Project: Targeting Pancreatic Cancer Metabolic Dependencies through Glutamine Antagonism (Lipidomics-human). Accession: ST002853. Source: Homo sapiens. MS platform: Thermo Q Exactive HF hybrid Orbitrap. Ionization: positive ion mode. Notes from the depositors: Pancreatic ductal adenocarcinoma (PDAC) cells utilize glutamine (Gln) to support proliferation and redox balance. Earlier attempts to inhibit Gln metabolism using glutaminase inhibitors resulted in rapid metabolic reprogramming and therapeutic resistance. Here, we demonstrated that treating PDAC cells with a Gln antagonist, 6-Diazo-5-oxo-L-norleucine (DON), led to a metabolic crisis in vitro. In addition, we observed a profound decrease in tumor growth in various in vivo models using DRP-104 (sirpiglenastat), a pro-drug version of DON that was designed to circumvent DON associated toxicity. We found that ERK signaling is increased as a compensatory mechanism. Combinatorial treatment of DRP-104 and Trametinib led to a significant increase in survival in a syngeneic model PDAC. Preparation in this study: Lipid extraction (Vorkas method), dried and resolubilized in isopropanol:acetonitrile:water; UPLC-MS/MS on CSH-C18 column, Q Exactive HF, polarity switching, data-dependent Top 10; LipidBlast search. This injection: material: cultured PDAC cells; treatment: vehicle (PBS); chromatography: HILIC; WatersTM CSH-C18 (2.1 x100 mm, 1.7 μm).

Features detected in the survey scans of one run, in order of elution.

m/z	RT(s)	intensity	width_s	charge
148.087	104	2.1e4	131	-
138.066	104	2.1e4	14	-
134.071	104	2.0e4	56	-
175.098	104	1.8e4	8	-
105.045	104	1.8e4	118	-
77.736	108	2.1e4	27	-
125.091	110	1.9e4	131	-
202.922	112	7.4e4	121	-
121.958	112	6.6e4	114	-
212.152	112	3.5e4	18	-
75.101	114	2.9e4	46	-
172.133	114	2.4e4	133	-
85.077	115	8.8e4	99	1
359.240	115	8.1e4	122	-
215.223	115	4.2e4	125	-
129.139	115	4.0e4	116	-
123.955	115	3.4e4	114	-
145.015	115	2.8e4	12	-
125.954	116	2.6e4	110	-
144.951	118	3.5e4	23	-
166.980	120	6.3e4	130	-
234.918	120	5.1e4	123	-
212.033	120	3.4e4	125	-
121.502	120	2.5e4	11	-
204.227	120	2.2e4	104	-
105.954	122	3.3e4	128	-
121.459	122	2.7e4	15	-
233.915	123	8.8e4	109	-
103.956	123	7.1e4	145	-
121.504	123	2.5e4	31	-
145.014	126	3.3e4	30	-
77.736	127	2.0e4	11	-
235.913	130	7.8e4	113	-
81.045	134	7.0e4	154	-
193.095	134	5.3e4	114	-
106.053	134	1.9e4	115	-
284.197	135	3.8e4	18	-
121.967	135	2.0e4	32	-
112.087	138	1.5e5	6	-
73.077	138	1.2e5	6	-
